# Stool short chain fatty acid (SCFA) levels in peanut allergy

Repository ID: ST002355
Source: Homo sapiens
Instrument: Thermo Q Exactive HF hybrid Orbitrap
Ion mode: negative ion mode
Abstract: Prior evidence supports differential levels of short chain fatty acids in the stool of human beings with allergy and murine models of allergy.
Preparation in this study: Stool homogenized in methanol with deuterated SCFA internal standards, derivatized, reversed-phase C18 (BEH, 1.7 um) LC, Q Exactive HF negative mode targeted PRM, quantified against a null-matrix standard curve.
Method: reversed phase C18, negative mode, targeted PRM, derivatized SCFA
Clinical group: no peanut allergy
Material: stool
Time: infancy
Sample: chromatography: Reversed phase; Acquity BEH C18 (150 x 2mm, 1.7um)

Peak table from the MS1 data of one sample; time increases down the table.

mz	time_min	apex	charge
175.9588	9.85	4.2e4	-
170.0353	9.86	4.5e4	-
364.1281	9.87	4.3e4	-
301.1421	9.87	4.2e4	-
161.0115	9.89	4.3e4	-
168.0560	9.89	4.2e4	-
285.1221	9.89	3.9e4	-
392.1597	9.89	3.4e4	-
244.1031	9.91	4.3e4	-
221.0871	9.91	3.7e4	-
161.0654	9.92	4.4e4	-
257.1045	9.92	3.7e4	-
318.1111	9.93	4.5e4	-
200.0825	9.94	4.5e4	-
231.0632	9.94	4.0e4	-
184.9154	9.94	3.7e4	-
281.0898	9.95	4.5e4	-
296.1004	9.95	4.5e4	-
175.0811	9.95	4.3e4	-
380.1595	9.95	4.0e4	-
268.1319	9.95	3.8e4	-
277.0095	9.98	4.5e4	-
279.1215	9.99	3.8e4	-
182.0929	10.00	4.3e4	-
334.1272	10.02	4.4e4	-
392.1596	10.02	4.4e4	-
313.1422	10.02	4.4e4	-
380.1595	10.02	4.2e4	-
340.1277	10.02	4.1e4	-
242.0874	10.05	4.5e4	-
233.9846	10.05	4.3e4	-
332.1116	10.05	4.3e4	-
301.1420	10.12	4.5e4	-
340.1276	10.12	4.2e4	-
301.1169	10.12	4.1e4	-
167.0930	10.14	4.5e4	-
188.0227	10.15	4.3e4	-
233.9845	10.16	4.3e4	-
341.1119	10.16	3.9e4	-
311.1689	10.23	4.2e4	-
